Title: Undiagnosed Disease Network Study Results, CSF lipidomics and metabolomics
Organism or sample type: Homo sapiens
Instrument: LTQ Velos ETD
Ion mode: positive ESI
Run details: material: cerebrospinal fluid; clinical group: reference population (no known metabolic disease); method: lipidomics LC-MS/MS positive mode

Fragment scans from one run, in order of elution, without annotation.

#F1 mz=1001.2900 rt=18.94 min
m/z intensidade
355.1078 11
356.1000 10
371.1117 7
372.0946 7
373.1766 8
429.0903 14
430.0482 13
431.0341 14
432.1536 7
503.1196 10
504.1295 14
505.0699 16
506.0844 11
966.0944 100

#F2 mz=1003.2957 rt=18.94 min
m/z intensidade
357.0425 14
358.0264 9
373.1084 9
429.0717 10
430.1025 15
431.0753 22
432.0404 17
504.1513 12
505.1338 19
506.0949 17
507.0856 11
966.3455 13
967.3572 52
968.2028 100

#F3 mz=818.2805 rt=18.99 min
m/z intensidade
281.0110 15
299.0418 3
341.0193 3
355.0579 12
371.0426 11
429.0786 34
445.0861 12
502.1870 4
503.1042 78
519.1429 9
725.1401 4
740.4257 23
741.2286 100
759.5920 4

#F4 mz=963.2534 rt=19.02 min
m/z intensidade
221.1198 18
281.1032 35
341.1175 25
355.1262 33
429.2223 100
503.1677 64
781.7394 19
806.7451 19
813.7272 20
842.7601 17
886.9226 18
890.5054 17
903.5272 21
945.9009 62

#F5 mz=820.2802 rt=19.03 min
m/z intensidade
184.0361 16
281.1453 9
355.1088 12
357.1112 9
371.2252 15
429.1362 26
430.0956 12
431.1332 10
447.2127 8
503.0525 19
504.0624 17
505.1466 49
742.5222 30
743.2278 100

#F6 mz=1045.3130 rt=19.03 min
m/z intensidade
698.2050 3
906.3564 3
920.1294 2
993.2420 13
994.2506 100
1010.0900 27
1029.0641 8

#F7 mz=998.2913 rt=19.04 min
m/z intensidade
147.0661 7
149.0453 18
221.0854 8
223.0642 14
225.0434 13
266.9998 26
281.0522 41
285.0107 37
299.0629 21
341.0186 59
355.0708 100
359.0299 39
415.0378 8
429.0906 12

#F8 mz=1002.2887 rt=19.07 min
m/z intensidade
149.0461 24
266.9996 32
282.0515 25
283.0503 32
285.0101 62
287.0096 25
299.0621 27
341.0180 32
342.0201 25
343.0167 57
355.0715 92
356.0734 46
357.0693 100
361.0270 36

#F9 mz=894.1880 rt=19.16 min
m/z intensidade
147.0663 27
149.0453 71
167.0556 9
221.0850 42
225.0434 11
239.0959 10
281.0520 24
299.0625 11
400.9860 19
460.9529 40
534.9720 46
594.9391 80
608.9935 9
668.9576 100

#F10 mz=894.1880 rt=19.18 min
m/z intensidade
683.1484 2
757.0299 9
771.0973 9
787.1155 9
808.5838 2
845.0993 48
859.1006 100
860.0604 3
861.1310 22
877.0673 100
877.8912 5

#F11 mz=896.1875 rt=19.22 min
m/z intensidade
147.0666 27
149.0452 76
221.0845 37
281.0519 21
460.9521 19
462.9485 21
534.9725 21
536.9711 43
594.9379 17
595.9346 27
596.9367 61
668.9599 24
669.9568 23
670.9577 100

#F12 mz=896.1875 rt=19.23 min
m/z intensidade
759.0624 5
847.0582 39
860.5217 18
861.1652 100
861.8273 5
863.0902 18
879.0347 90
879.9212 4

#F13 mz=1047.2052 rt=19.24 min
m/z intensidade
806.4586 2
907.2147 2
908.0463 6
982.1593 3
995.2856 19
996.0986 100
1010.8398 5
1012.0258 59
1012.8363 4
1013.8247 2
1029.5348 2

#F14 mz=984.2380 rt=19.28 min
m/z intensidade
503.1566 2
711.0689 3
727.1328 5
845.0593 5
876.1547 3
877.0920 14
933.2507 3
949.2540 2
966.2502 20
967.1357 100

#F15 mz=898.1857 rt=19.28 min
m/z intensidade
761.0700 2
848.4330 6
849.1297 26
861.4863 2
863.1083 100
864.4437 3
865.1816 15
879.9478 7
881.0903 69

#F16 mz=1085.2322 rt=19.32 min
m/z intensidade
415.3589 26
441.4659 47
769.7437 28
806.7075 68
946.5137 26
952.3906 26
989.5011 31
1001.2493 100
1028.4639 60
1030.1833 62
1043.6436 22
1050.4622 28
1052.9498 47
1068.5762 53

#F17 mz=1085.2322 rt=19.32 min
m/z intensidade
284.2982 39
747.7387 35
806.5618 58
807.8472 74
830.4694 36
971.3906 35
1000.3912 100
1025.2683 86
1026.3623 38
1027.5983 33
1033.3942 33
1041.6809 53
1047.5719 45
1067.7015 39

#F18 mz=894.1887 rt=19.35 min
m/z intensidade
757.0619 2
771.0419 9
787.0359 30
845.0391 19
859.0403 48
861.0740 10
875.2709 3
876.4562 27
877.1642 100

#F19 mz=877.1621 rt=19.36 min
m/z intensidade
401.1495 5
460.9531 7
534.8650 5
757.1546 9
770.4161 7
771.1267 73
786.1426 7
787.1030 100
789.0192 17
789.9959 11
845.1130 36
859.1853 83
860.1318 8
861.1050 10

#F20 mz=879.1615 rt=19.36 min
m/z intensidade
93.0399 6
171.8696 7
313.1233 11
369.1844 18
391.2286 13
401.2771 6
413.0110 6
557.2053 27
579.3821 100
613.2712 47
669.3339 24
726.1639 6
790.8807 12
792.0759 7

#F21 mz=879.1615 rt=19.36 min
m/z intensidade
579.3314 100
613.1952 6
669.3441 25
759.0439 5
772.1474 7
773.0574 25
787.3098 5
788.8953 47
790.9539 5
823.5548 19
846.4274 3
847.1322 16
861.1360 31
862.0879 4

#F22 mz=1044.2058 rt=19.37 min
m/z intensidade
572.5353 2
806.8357 6
907.2560 5
923.3426 2
964.3126 3
981.2935 3
995.1057 100
1010.4300 11
1011.2539 51
1013.1556 4
1017.0887 2
1029.0870 5
1030.1561 2

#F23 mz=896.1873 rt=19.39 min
m/z intensidade
759.1163 2
772.1712 3
773.0297 11
787.2914 5
788.2335 8
789.0884 33
847.0611 11
860.5966 3
861.2246 24
863.0513 7
876.8962 3
878.4562 44
879.1588 100
880.2791 3

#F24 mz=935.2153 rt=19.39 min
m/z intensidade
562.4865 22
699.0688 24
749.2981 27
773.2355 43
806.6288 29
807.7099 54
831.8149 26
847.0740 100
850.6219 87
852.9843 35
861.4263 22
875.6021 40
877.9639 21
890.7767 22

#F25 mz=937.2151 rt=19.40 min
m/z intensidade
475.8455 9
601.4363 15
645.5129 9
723.6257 9
747.7283 8
775.1718 8
806.7726 25
807.6136 14
852.5961 19
879.5922 100
893.8492 11
919.6240 15
920.8499 7
931.3751 8

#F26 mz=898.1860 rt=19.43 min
m/z intensidade
775.0302 8
789.0652 5
790.4421 10
791.0885 23
849.0401 6
863.0402 8
865.1133 3
879.0899 2
879.9628 10
881.0437 100
881.8312 6
882.7584 2

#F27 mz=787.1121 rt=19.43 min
m/z intensidade
184.0111 100
185.0291 28
186.1649 12
663.6044 4
727.6263 2
769.5444 2
771.0480 4

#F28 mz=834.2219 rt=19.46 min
m/z intensidade
146.9823 3
184.0740 100
185.0771 5
223.0646 13
225.0437 5
266.9998 8
281.0522 22
285.0106 12
299.0629 11
341.0191 13
355.0710 48
359.0306 6
429.0895 4
650.5209 4

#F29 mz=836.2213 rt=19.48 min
m/z intensidade
184.0739 100
185.0769 11
223.0643 22
225.0451 10
266.9998 13
281.0520 25
282.0519 10
283.0502 10
285.0106 19
299.0620 17
341.0182 16
355.0709 57
356.0718 27
357.0685 35

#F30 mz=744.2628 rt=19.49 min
m/z intensidade
184.0700 2
237.0783 11
355.0451 2
429.0227 11
445.0768 2
667.0277 7
681.1362 100
695.1379 4

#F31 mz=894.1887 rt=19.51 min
m/z intensidade
771.1216 9
786.9957 35
845.1266 11
859.1625 5
861.0878 7
875.6211 10
876.9807 100
878.0032 3

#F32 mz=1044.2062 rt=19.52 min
m/z intensidade
904.9500 8
920.9468 7
936.9933 14
979.1118 3
993.0108 41
1008.3546 16
1009.0779 100
1009.8105 5
1025.6615 2
1026.9928 17
1027.9471 2

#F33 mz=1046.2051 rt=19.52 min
m/z intensidade
893.1225 2
907.1844 8
921.1422 3
923.1469 7
938.9238 13
981.0104 5
995.0339 43
1010.2405 15
1011.0946 100
1027.4581 2
1028.4969 6
1029.1588 5
1031.4719 2

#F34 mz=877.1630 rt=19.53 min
m/z intensidade
771.2103 45
787.2076 37
789.0518 36
790.0867 20
792.6091 73
794.7221 28
795.6830 15
817.5876 14
818.6732 100
819.6813 51
845.0285 24
858.5049 19
859.5172 55
861.0207 25

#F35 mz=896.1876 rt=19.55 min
m/z intensidade
759.1326 7
773.0789 4
788.4630 4
789.2534 10
846.1251 4
847.0314 38
861.1984 5
863.1340 18
877.2697 4
879.0355 100

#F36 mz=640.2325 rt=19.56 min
m/z intensidade
207.0174 3
237.0194 100
311.0220 15
355.0220 3
371.0530 16
385.0482 6
459.0647 5
519.0283 2
532.9731 2

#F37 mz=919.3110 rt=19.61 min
m/z intensidade
727.4731 10
733.5833 14
818.7591 17
831.0634 65
833.7178 100
834.7449 67
841.5964 10
858.7755 19
860.8876 31
861.9383 9
883.2748 22
899.5621 16
900.6541 15
901.9447 20

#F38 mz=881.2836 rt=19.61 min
m/z intensidade
355.0635 20
356.0513 22
357.0336 20
358.0556 12
430.0997 5
431.0790 6
504.1179 6
505.1332 10
506.1076 7
578.0523 5
579.1136 6
580.1166 9
817.3156 27
818.1938 100

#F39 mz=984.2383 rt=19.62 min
m/z intensidade
149.0455 76
221.0851 26
223.0638 26
281.0519 53
285.0103 31
299.0627 37
341.0192 54
355.0709 82
359.0299 30
400.9857 100
415.0379 39
418.9960 33
460.9525 44
475.0063 80

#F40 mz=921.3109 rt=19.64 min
m/z intensidade
625.1489 8
651.4609 8
653.4864 15
698.5597 10
742.8516 11
758.1300 11
819.6332 11
831.2454 17
833.1113 100
836.7903 10
862.8214 9
903.6006 41
905.1356 49
913.7687 38

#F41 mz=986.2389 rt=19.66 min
m/z intensidade
429.1244 7
489.1246 6
581.0929 10
639.0580 7
654.1004 8
655.0734 8
712.1611 6
713.0628 17
728.1403 7
729.1017 16
879.2186 8
935.1110 6
950.4869 24
951.1581 100

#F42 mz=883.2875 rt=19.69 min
m/z intensidade
355.0822 9
356.1146 18
357.0965 24
358.0674 18
359.1100 14
505.1415 7
506.1826 10
507.1504 6
508.2159 7
580.2719 6
581.2230 6
818.2893 9
819.3153 31
820.2621 100

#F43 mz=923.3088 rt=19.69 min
m/z intensidade
417.0068 11
589.5268 11
698.3664 14
761.1655 16
808.0944 15
833.1017 15
834.1475 16
835.0543 100
837.5124 17
850.8855 13
877.6044 14
887.0239 12
905.7211 27
907.0942 38

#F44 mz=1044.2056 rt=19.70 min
m/z intensidade
905.1710 24
936.2671 23
937.1624 95
958.6333 13
959.4566 14
984.0463 17
992.7394 20
993.3408 43
1006.3723 12
1008.1713 29
1009.1417 100
1025.9758 30
1026.9644 35
1036.0549 17

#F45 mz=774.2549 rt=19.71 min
m/z intensidade
149.0451 7
184.0735 54
185.0768 6
223.0642 14
225.0424 5
266.9996 17
281.0517 26
285.0100 23
299.0628 11
341.0184 27
355.0708 100
359.0287 19
385.2756 14
429.0905 8

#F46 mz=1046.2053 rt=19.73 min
m/z intensidade
655.2545 12
768.2587 11
798.6148 11
907.0729 23
939.1243 28
946.5729 12
961.4950 17
988.4862 27
990.7224 11
995.1725 70
1003.7615 26
1010.8937 100
1011.6821 13
1028.8420 30

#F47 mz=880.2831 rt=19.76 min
m/z intensidade
281.0257 8
355.1114 32
356.1125 18
357.1275 16
429.0887 7
431.1296 9
445.2021 8
447.1421 7
503.1786 10
505.1861 12
577.2349 8
579.1985 10
816.4554 40
817.3541 100

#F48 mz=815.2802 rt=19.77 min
m/z intensidade
184.1552 7
503.3092 5
692.4358 5
730.1763 7
741.5580 5
755.5078 100
756.4989 55
757.6195 15
759.5453 5
771.4492 15
784.2507 6
796.6669 11
797.7729 16
798.5066 8

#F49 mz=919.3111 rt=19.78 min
m/z intensidade
609.0706 4
623.2499 6
668.9873 3
697.0338 7
743.0093 8
756.9871 17
816.7419 3
831.0551 100
832.2403 5
833.6115 32
834.6416 18
858.5731 3
859.5284 2
860.6058 3

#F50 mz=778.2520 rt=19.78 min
m/z intensidade
299.0649 35
356.1946 38
357.0813 64
358.1475 28
371.0752 52
372.0895 44
373.1408 100
374.2054 49
375.1436 36
431.1647 36
446.1767 32
447.1207 88
448.1694 55
449.1766 70

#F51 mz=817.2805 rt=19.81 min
m/z intensidade
534.9776 4
595.1202 6
623.1180 19
697.1133 26
711.1020 100
711.7115 5
727.1865 88
729.0408 11
757.5442 34
758.6520 29
785.2244 42
799.1124 27
799.9033 5
801.0015 12

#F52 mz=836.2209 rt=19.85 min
m/z intensidade
184.1625 4
713.1716 3
729.2789 7
776.5727 2
787.2454 5
801.2867 7
803.2589 4
818.0218 12
819.1802 100
819.8187 6

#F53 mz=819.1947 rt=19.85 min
m/z intensidade
625.0505 13
698.2885 7
699.1376 26
711.0987 8
712.2897 16
713.1288 100
728.2482 13
729.1457 67
730.9788 6
759.6324 10
786.5164 6
787.1913 39
801.1817 32
803.2258 11

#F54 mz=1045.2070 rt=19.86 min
m/z intensidade
906.2617 4
938.1566 4
960.9020 2
980.0219 2
992.7968 5
993.6340 9
994.2947 46
996.2419 2
1010.0921 100
1011.8926 2
1027.1887 3
1028.2673 10

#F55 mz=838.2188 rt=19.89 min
m/z intensidade
433.1068 3
653.6522 4
715.1690 5
729.9297 2
731.1160 9
747.1817 9
753.4665 2
761.7814 2
789.2475 10
803.2559 3
805.4103 6
819.6167 6
821.1688 100
822.0192 6

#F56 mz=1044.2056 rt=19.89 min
m/z intensidade
905.0236 9
921.1455 4
937.0927 6
954.1282 3
958.8409 2
978.9451 8
992.6063 27
993.2100 73
993.9876 3
1008.3385 25
1009.1296 100
1011.0371 6
1026.3411 6
1027.1901 17

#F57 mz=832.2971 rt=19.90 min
m/z intensidade
146.9822 35
149.0457 7
223.0643 5
281.0521 18
299.0617 11
341.0190 19
355.0710 45
359.0288 12
371.1021 6
415.0392 7
429.0901 11
627.5370 19
649.5184 100
773.5126 52

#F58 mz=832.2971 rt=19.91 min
m/z intensidade
281.0146 15
299.0999 2
340.9984 3
355.0688 10
371.0528 11
429.0432 28
445.0657 11
503.0812 65
519.1907 8
649.5269 9
725.2213 3
739.0651 2
741.0922 100
773.5386 64

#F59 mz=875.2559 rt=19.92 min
m/z intensidade
411.3462 6
556.2110 11
637.8851 6
731.5785 10
758.4694 9
790.6140 100
792.7625 6
794.8803 7
815.6226 25
816.6814 93
817.6924 83
839.4797 19
853.7908 6
858.7791 10

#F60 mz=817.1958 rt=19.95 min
m/z intensidade
221.0888 4
563.1425 2
623.1283 10
633.6328 4
697.0541 19
711.1179 54
726.0881 3
727.1208 42
728.9622 3
757.5645 100
758.5660 53
785.1071 25
799.1274 15
801.2922 4
